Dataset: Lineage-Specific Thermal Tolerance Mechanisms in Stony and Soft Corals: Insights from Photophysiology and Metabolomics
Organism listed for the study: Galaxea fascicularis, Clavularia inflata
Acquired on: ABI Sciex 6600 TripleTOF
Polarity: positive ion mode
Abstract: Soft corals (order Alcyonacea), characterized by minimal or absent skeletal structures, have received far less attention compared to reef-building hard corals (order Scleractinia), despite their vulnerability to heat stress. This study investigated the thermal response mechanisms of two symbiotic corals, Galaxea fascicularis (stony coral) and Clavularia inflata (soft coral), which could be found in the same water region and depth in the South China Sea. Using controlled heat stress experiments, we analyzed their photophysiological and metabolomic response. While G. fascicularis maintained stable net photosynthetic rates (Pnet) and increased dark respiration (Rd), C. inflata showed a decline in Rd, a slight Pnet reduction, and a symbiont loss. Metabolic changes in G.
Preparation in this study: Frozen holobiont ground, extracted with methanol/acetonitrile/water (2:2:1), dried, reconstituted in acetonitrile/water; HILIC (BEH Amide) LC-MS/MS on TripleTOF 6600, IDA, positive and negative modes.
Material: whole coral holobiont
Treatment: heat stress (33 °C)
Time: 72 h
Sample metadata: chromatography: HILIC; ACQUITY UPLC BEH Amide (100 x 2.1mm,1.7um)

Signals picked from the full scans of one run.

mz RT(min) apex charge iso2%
292.139 5.77 1.7e6 - -
350.896 5.77 8.2e5 - -
278.952 5.78 3.3e6 - -
196.097 5.78 1.6e6 - -
378.927 5.78 9.0e5 - -
117.055 5.80 3.7e6 - -
160.901 5.80 2.6e6 - -
190.144 5.80 1.0e6 - -
360.955 5.80 9.8e5 - -
139.098 5.80 9.2e5 - -
102.091 5.81 1.2e7 - -
162.102 5.81 1.1e7 - -
170.058 5.81 9.6e6 - -
133.099 5.81 9.4e6 - -
179.074 5.81 5.4e6 - -
163.109 5.81 4.5e6 - -
392.906 5.81 1.7e6 - -
196.133 5.81 1.2e6 - -
163.110 5.83 9.2e6 - -
85.028 5.83 7.4e6 - -
170.118 5.83 2.6e6 - -
200.068 5.83 2.2e6 - -
163.111 5.85 7.8e6 - -
107.073 5.85 3.4e6 - -
86.060 5.85 2.0e6 - -
153.077 5.87 1.5e6 - -
166.097 5.87 1.1e6 - -
185.092 5.88 5.0e6 - -
197.092 5.88 4.2e6 - -
267.096 5.88 2.4e6 - -
137.071 5.88 2.0e6 - -
112.087 5.88 1.9e6 - -
213.088 5.88 1.3e6 - -
166.073 5.88 1.2e6 - -
184.084 5.89 6.9e6 - -
227.102 5.89 5.9e6 - -
188.111 5.89 1.9e6 - -
200.116 5.89 1.8e6 - -
151.087 5.89 1.7e6 - -
155.082 5.89 1.5e6 - -
209.092 5.90 6.2e6 - -
113.071 5.90 2.8e6 - -
215.139 5.90 1.9e6 - -
110.060 5.90 1.9e6 - -
187.098 5.90 1.8e6 - -
163.086 5.90 1.6e6 - -
177.114 5.90 1.5e6 - -
217.118 5.90 1.4e6 - -
123.092 5.90 1.3e6 - -
146.980 5.90 1.1e6 - -
126.077 5.92 1.0e7 - -
161.063 5.92 5.7e6 1 -
199.107 5.92 3.8e6 - -
160.133 5.92 3.2e6 - -
199.071 5.92 2.7e6 - -
274.122 5.92 2.5e6 - -
183.077 5.92 2.0e6 - -
245.185 5.93 6.4e6 - -
96.044 5.93 1.8e6 - -
182.092 5.93 1.5e6 - -
122.071 5.94 5.8e6 - -
84.056 5.94 4.7e6 - -
124.087 5.94 4.2e6 - -
95.060 5.94 4.0e6 - -
195.076 5.94 2.4e6 - -
136.087 5.94 2.2e6 - -
311.047 5.94 1.6e6 - -
102.066 5.94 1.3e6 - -
129.066 5.94 1.3e6 - -
200.103 5.94 1.2e6 - -
152.082 5.94 1.1e6 - -
171.113 5.95 1.9e6 - -
215.104 5.95 1.0e6 - -
192.088 5.95 8.3e5 - -
132.066 5.96 5.2e6 - -
214.143 5.96 3.4e6 - -
163.098 5.96 2.5e6 - -
178.109 5.96 1.4e6 - -
182.081 5.96 1.4e6 - -
217.154 5.96 1.3e6 - -
81.045 5.96 1.1e6 - -
140.082 5.96 9.8e5 - -
96.081 5.96 8.4e5 - -
187.072 5.96 8.2e5 - -
174.076 5.97 8.2e6 - -
131.129 5.97 6.7e6 - -
87.055 5.97 2.9e6 - -
199.098 5.97 1.7e6 - -
126.066 5.97 1.6e6 - -
138.066 5.97 1.4e6 - -
205.138 5.97 1.4e6 - -
97.040 5.97 1.1e6 - -
420.967 5.97 1.0e6 - -
213.113 5.97 9.8e5 - -
150.066 5.97 9.6e5 - -
88.051 5.97 8.3e5 - -
98.071 5.98 6.9e6 - -
118.086 5.98 6.9e6 1 -
76.076 5.98 4.5e6 - -
128.071 5.98 4.3e6 - -
